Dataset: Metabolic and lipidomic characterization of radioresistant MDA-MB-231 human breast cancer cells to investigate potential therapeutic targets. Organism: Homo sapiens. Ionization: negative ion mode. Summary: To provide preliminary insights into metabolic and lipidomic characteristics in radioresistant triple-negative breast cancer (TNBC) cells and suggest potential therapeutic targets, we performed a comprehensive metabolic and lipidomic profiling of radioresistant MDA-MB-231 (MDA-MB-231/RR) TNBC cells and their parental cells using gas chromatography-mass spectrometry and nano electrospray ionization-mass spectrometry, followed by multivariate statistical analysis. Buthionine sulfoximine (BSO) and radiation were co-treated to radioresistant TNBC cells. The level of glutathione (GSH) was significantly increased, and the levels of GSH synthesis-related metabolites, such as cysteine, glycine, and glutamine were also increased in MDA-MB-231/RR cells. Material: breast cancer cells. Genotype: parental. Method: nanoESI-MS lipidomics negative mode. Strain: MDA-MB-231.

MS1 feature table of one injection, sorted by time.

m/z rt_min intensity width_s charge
613.4 0.26 3.6e3 3 -
790.7 0.26 2.9e3 2 -
1038.8 0.26 2.6e3 6 -
766.5 0.26 2.4e3 6 1
1065.5 0.26 2.9e3 20 -
773.5 0.26 2.5e3 3 -
1041.2 0.26 2.4e3 8 -
830.5 0.26 2.2e3 8 -
863.6 0.26 6.1e3 5 -
558.5 0.26 5.0e3 2 -
592.2 0.26 4.8e3 8 -
631.1 0.26 3.3e3 9 -
615.4 0.26 2.9e3 5 -
575.5 0.26 2.2e3 3 -
600.5 0.26 2.2e3 2 -
608.0 0.26 6.2e3 8 -
568.1 0.26 5.7e3 8 1
588.9 0.26 4.3e3 13 -
888.7 0.26 4.2e3 8 1
566.9 0.26 4.0e3 1 -
606.2 0.26 3.0e3 8 -
837.7 0.26 2.5e3 2 -
1042.6 0.26 2.4e3 7 -
568.4 0.27 6.0e3 4 1
808.9 0.27 4.4e3 4 -
819.4 0.27 3.5e3 8 -
597.2 0.27 3.4e3 5 -
861.3 0.27 3.2e3 2 -
615.1 0.27 3.0e3 3 -
1068.4 0.27 2.5e3 2 -
556.2 0.27 2.4e3 3 -
748.6 0.27 5.2e3 3 -
834.5 0.27 4.0e3 11 -
580.5 0.27 3.7e3 4 -
557.9 0.27 3.5e3 5 -
589.3 0.27 3.4e3 3 -
783.6 0.27 3.0e3 6 -
776.6 0.27 2.9e3 9 -
837.1 0.27 2.2e3 3 -
508.5 0.27 3.4e3 2 -
1014.6 0.27 2.6e3 6 -
883.5 0.27 2.6e3 5 -
586.5 0.27 5.6e3 1 -
607.0 0.27 4.9e3 7 -
511.2 0.27 4.7e3 1 -
809.9 0.27 3.2e3 1 -
1064.7 0.27 2.6e3 11 -
858.5 0.27 2.5e3 3 -
774.4 0.27 2.4e3 2 -
550.6 0.27 2.2e3 2 -
886.8 0.27 5.3e3 2 -
567.7 0.27 3.9e3 6 -
580.1 0.27 3.6e3 10 -
540.4 0.27 2.7e3 1 1
745.6 0.27 2.5e3 6 -
750.6 0.27 2.4e3 11 -
1063.0 0.27 2.2e3 3 -
1070.9 0.27 2.2e3 1 -
596.2 0.28 6.2e3 5 -
578.1 0.28 5.5e3 6 -
838.4 0.28 3.2e3 5 -
1066.7 0.28 3.0e3 2 -
549.1 0.28 2.8e3 8 -
804.6 0.28 2.7e3 3 -
1040.1 0.28 2.5e3 5 -
832.1 0.28 2.3e3 1 -
865.6 0.28 2.3e3 5 -
619.0 0.28 2.2e3 5 -
761.2 0.28 5.9e3 12 -
591.9 0.28 4.0e3 2 -
810.0 0.28 3.3e3 6 -
773.6 0.28 3.0e3 3 -
633.0 0.28 3.0e3 8 -
610.5 0.28 5.8e3 2 -
590.1 0.28 4.5e3 9 -
759.2 0.28 3.9e3 6 -
534.0 0.28 3.4e3 6 -
774.6 0.28 3.3e3 8 -
632.3 0.28 3.1e3 12 -
632.7 0.28 3.0e3 3 -
568.9 0.28 2.4e3 9 -
1012.5 0.28 2.4e3 14 -
640.4 0.28 2.3e3 2 -
732.4 0.28 2.3e3 8 -
578.1 0.28 5.5e3 10 -
863.8 0.28 5.0e3 1 -
596.5 0.28 4.0e3 1 -
630.3 0.28 3.1e3 12 -
1040.8 0.28 2.9e3 4 -
595.5 0.28 5.2e3 3 -
611.7 0.28 4.3e3 2 -
719.7 0.28 3.2e3 4 -
776.7 0.28 3.1e3 3 1
831.2 0.28 2.3e3 7 -
859.6 0.28 2.2e3 5 -
835.5 0.29 5.4e3 2 1
539.3 0.29 4.9e3 1 -
759.0 0.29 4.1e3 2 -
580.9 0.29 3.3e3 5 -
577.1 0.29 3.1e3 10 -
889.3 0.29 3.0e3 1 -
1063.9 0.29 2.7e3 8 -
608.3 0.29 5.6e3 1 -
556.6 0.29 3.9e3 4 -
816.5 0.29 2.8e3 5 1
764.6 0.29 2.7e3 1 1
579.5 0.29 2.4e3 7 -
642.0 0.29 2.3e3 11 -
1037.3 0.29 2.3e3 1 -
807.3 0.29 6.0e3 4 -
511.3 0.29 5.2e3 2 1
557.0 0.29 4.9e3 7 -
861.6 0.29 4.1e3 3 1
1088.4 0.29 3.0e3 3 1
631.9 0.29 2.6e3 2 -
721.6 0.29 2.4e3 5 -
844.6 0.29 2.4e3 8 -
766.6 0.29 2.4e3 5 1
611.3 0.29 5.7e3 2 -
758.4 0.29 4.4e3 4 -
809.7 0.29 3.6e3 6 -
806.7 0.29 3.4e3 2 -
591.2 0.29 3.0e3 4 -
600.2 0.29 2.9e3 5 -
620.2 0.29 2.3e3 3 -
637.0 0.29 2.2e3 2 -
620.9 0.29 2.2e3 8 -
820.5 0.29 2.2e3 6 -
549.9 0.30 3.7e3 2 -
552.1 0.30 3.6e3 3 -
805.7 0.30 3.5e3 7 -
832.7 0.30 2.7e3 6 -
591.7 0.30 2.7e3 2 -
639.9 0.30 2.6e3 5 -
605.9 0.30 2.4e3 3 -
553.0 0.30 2.3e3 6 -
764.4 0.30 2.3e3 3 1
624.0 0.30 2.3e3 7 -
593.2 0.30 2.9e3 1 -
837.5 0.30 2.5e3 5 -
553.1 0.30 2.3e3 13 -
540.4 0.30 3.0e3 2 -
507.1 0.30 2.9e3 7 -
1042.0 0.30 2.9e3 3 -
838.5 0.30 2.4e3 9 -
616.0 0.30 5.7e3 6 -
774.5 0.30 3.3e3 3 -
722.6 0.30 2.4e3 6 -
1063.4 0.30 2.4e3 7 -
804.6 0.30 2.4e3 3 -
789.1 0.30 5.2e3 4 -
864.7 0.30 4.4e3 7 -
634.3 0.30 2.9e3 5 -
1089.0 0.30 2.7e3 1 -
580.6 0.30 2.7e3 2 -
523.2 0.30 2.5e3 7 -
746.7 0.30 2.5e3 1 -
508.2 0.30 2.5e3 2 -
773.8 0.30 2.4e3 2 -
857.5 0.30 2.3e3 5 1
911.7 0.30 2.3e3 4 -
1035.6 0.30 2.2e3 2 1
807.4 0.31 5.8e3 2 -
578.5 0.31 3.2e3 2 -
533.0 0.31 2.8e3 4 -
890.7 0.31 2.6e3 1 -
1038.4 0.31 2.4e3 6 -
759.4 0.31 4.1e3 2 -
719.6 0.31 2.8e3 3 -
579.1 0.31 2.6e3 6 -
1037.7 0.31 2.6e3 19 -
507.2 0.31 2.5e3 1 -
616.8 0.31 3.0e3 10 -
792.5 0.31 2.8e3 9 -
634.9 0.31 2.3e3 7 -
635.1 0.31 2.3e3 6 -
598.9 0.31 2.2e3 6 -
540.1 0.31 3.8e3 7 -
577.8 0.31 3.6e3 2 -
639.9 0.31 2.7e3 6 -
773.6 0.31 2.2e3 1 -
642.4 0.31 2.2e3 2 -
599.0 0.31 2.2e3 12 -
789.4 0.31 5.9e3 11 1
550.1 0.31 4.2e3 14 -
887.1 0.31 3.2e3 2 -
834.5 0.31 3.1e3 5 -
632.4 0.31 3.0e3 6 -
865.7 0.31 2.3e3 2 -
818.5 0.32 4.4e3 9 -
777.5 0.32 2.5e3 3 -
610.6 0.32 5.3e3 2 -
560.4 0.32 4.5e3 1 -
818.5 0.32 4.3e3 7 -
861.6 0.32 3.9e3 6 -
805.5 0.32 3.9e3 7 -
1068.6 0.32 3.1e3 1 -
1061.7 0.32 2.9e3 3 -
648.2 0.32 2.7e3 13 -
745.7 0.32 2.2e3 6 -
